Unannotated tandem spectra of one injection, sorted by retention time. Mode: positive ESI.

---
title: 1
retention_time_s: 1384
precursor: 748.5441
mz_values: [107.0823, 133.0905, 267.1694, 309.1932, 336.2429, 353.2136, 355.2530, 361.2860, 365.1068, 380.3320, 441.2627, 479.2787, 480.2786, 591.3521, 617.3971, 731.5142, 732.5195, 733.5291, 745.4124, 746.4001, 746.5425, 748.5389]
intensity_values: [2, 2, 1, 2, 1, 1, 2, 2, 2, 2, 2, 1, 1, 4, 1, 28, 9, 5, 2, 4, 1, 100]

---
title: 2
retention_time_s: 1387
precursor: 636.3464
mz_values: [105.0601, 109.0988, 130.0462, 281.1915, 291.2271, 294.2397, 376.2249, 389.2492, 414.2289, 456.3466, 460.4200, 461.2810, 462.2969, 477.2648, 478.2719, 479.2872, 480.2916, 481.2957, 617.3638, 619.3254, 620.3290, 633.3441]
intensity_values: [8, 10, 5, 5, 6, 10, 4, 4, 6, 5, 4, 11, 6, 7, 7, 100, 51, 6, 6, 6, 4, 4]

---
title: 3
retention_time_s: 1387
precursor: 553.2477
mz_values: [110.0638, 130.0663, 292.2656, 323.2775, 336.2410, 366.2616, 378.2546, 386.2048, 419.3293, 425.2607, 437.3155, 487.2853, 495.2819, 500.2395, 507.3173, 508.3407, 517.2502, 535.3016, 536.3002, 550.3768, 551.3030, 553.2534]
intensity_values: [9, 18, 14, 12, 10, 17, 8, 8, 11, 16, 9, 8, 11, 9, 14, 11, 19, 12, 16, 13, 20, 100]

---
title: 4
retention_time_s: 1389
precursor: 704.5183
mz_values: [133.0815, 273.2463, 274.2420, 340.2842, 353.2212, 361.2905, 362.2653, 363.2687, 397.2396, 441.2714, 460.2932, 467.3670, 479.2873, 547.3340, 551.5126, 599.4305, 643.4553, 687.4866, 687.6959, 688.4921, 689.4865, 704.5143]
intensity_values: [2, 2, 2, 3, 2, 2, 27, 14, 1, 2, 1, 1, 2, 5, 1, 1, 2, 32, 1, 15, 5, 100]

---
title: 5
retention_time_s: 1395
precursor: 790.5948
mz_values: [291.2200, 292.2087, 320.2494, 339.3097, 340.2817, 349.2580, 393.3402, 407.3010, 451.2473, 465.3365, 466.3427, 501.2755, 523.3833, 542.2723, 543.3321, 603.5315, 604.5423, 605.5386, 773.5573, 774.5729, 775.5219, 790.5902]
intensity_values: [11, 6, 4, 6, 6, 4, 3, 7, 4, 4, 3, 4, 5, 4, 3, 100, 25, 3, 23, 8, 4, 96]

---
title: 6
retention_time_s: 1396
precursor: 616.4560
mz_values: [109.0961, 133.0786, 273.2314, 277.2026, 280.1843, 283.1703, 291.2350, 309.1858, 322.2233, 327.2010, 371.2352, 398.2561, 459.2715, 477.2665, 479.2905, 598.3423, 599.4346, 600.4363, 601.4380, 613.3474, 614.3212, 616.4614]
intensity_values: [5, 7, 7, 4, 5, 4, 5, 7, 4, 4, 4, 4, 12, 4, 14, 4, 75, 31, 7, 5, 5, 100]

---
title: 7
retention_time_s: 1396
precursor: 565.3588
mz_values: [91.0500, 94.0567, 98.9942, 101.0530, 105.0678, 117.0935, 121.1007, 133.1008, 295.2255, 337.2278, 355.2600, 357.2946, 373.2472, 373.3872, 497.3642, 513.3384, 515.3643, 530.3354, 531.2686, 548.3126, 562.3654, 563.2936]
intensity_values: [31, 14, 13, 18, 100, 17, 12, 15, 12, 20, 55, 12, 21, 21, 19, 15, 13, 19, 13, 16, 32, 28]

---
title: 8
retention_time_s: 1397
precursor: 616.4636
mz_values: [133.0841, 265.1584, 273.2420, 274.2479, 309.1970, 353.2141, 371.2306, 405.2126, 415.2514, 459.2783, 460.2852, 467.3535, 477.2950, 478.2707, 511.3942, 555.4122, 598.3083, 599.4357, 600.4427, 601.4311, 614.3563, 616.4609]
intensity_values: [4, 3, 8, 3, 3, 4, 4, 3, 4, 17, 8, 4, 3, 4, 3, 6, 3, 99, 35, 6, 3, 100]

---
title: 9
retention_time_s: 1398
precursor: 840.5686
mz_values: [91.0465, 109.1004, 277.2251, 278.2071, 295.2108, 303.2044, 316.1124, 316.2885, 377.3190, 398.2325, 493.2773, 495.2821, 512.2932, 517.2625, 530.2910, 685.3425, 744.4150, 787.5029, 805.5329, 817.9228, 823.5253, 840.5613]
intensity_values: [15, 24, 27, 24, 30, 20, 20, 15, 15, 19, 38, 17, 31, 27, 28, 17, 16, 23, 18, 16, 18, 100]

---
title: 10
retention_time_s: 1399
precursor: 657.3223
mz_values: [97.0250, 100.0854, 109.0961, 263.1736, 309.2212, 322.2883, 345.1631, 353.2342, 416.3110, 479.2935, 491.2900, 503.2817, 575.3098, 576.3182, 639.3104, 640.3316, 641.3390, 643.4559, 644.4739, 654.3465, 655.3904, 657.3198]
intensity_values: [13, 5, 6, 5, 6, 5, 4, 7, 5, 11, 5, 6, 29, 6, 18, 14, 7, 55, 4, 6, 11, 100]

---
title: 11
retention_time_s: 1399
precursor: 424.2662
mz_values: [94.0598, 109.0393, 109.1180, 119.0805, 286.3185, 289.1864, 309.2676, 320.2692, 322.3102, 334.2682, 335.2935, 336.2807, 355.2533, 359.1961, 373.2780, 378.2717, 388.2355, 389.2708, 395.2966, 406.2547, 407.2565, 422.2452]
intensity_values: [10, 10, 17, 14, 10, 11, 10, 10, 13, 24, 11, 13, 38, 13, 12, 19, 16, 14, 11, 100, 29, 19]

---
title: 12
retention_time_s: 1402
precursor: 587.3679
mz_values: [103.0519, 105.0679, 106.0787, 109.0909, 131.0849, 147.0868, 269.1475, 309.2014, 313.1808, 332.9698, 355.2743, 373.2129, 392.3187, 417.2259, 425.2593, 461.2751, 479.2811, 539.2991, 569.3860, 573.2979, 584.3275, 585.3528]
intensity_values: [8, 100, 4, 3, 3, 2, 3, 2, 5, 2, 3, 5, 3, 3, 2, 2, 5, 2, 2, 2, 3, 3]

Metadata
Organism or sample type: Bacillus subtilis
MS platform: micrOTOF-Q II
Study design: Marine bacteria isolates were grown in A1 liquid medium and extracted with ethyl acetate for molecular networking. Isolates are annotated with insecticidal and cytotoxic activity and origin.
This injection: medium: A1 liquid medium; material: bacterial culture extract; insecticidal activity class: C; extract: ethyl acetate; method: C18 reverse phase, ESI positive, micrOTOF-Q II
Dataset: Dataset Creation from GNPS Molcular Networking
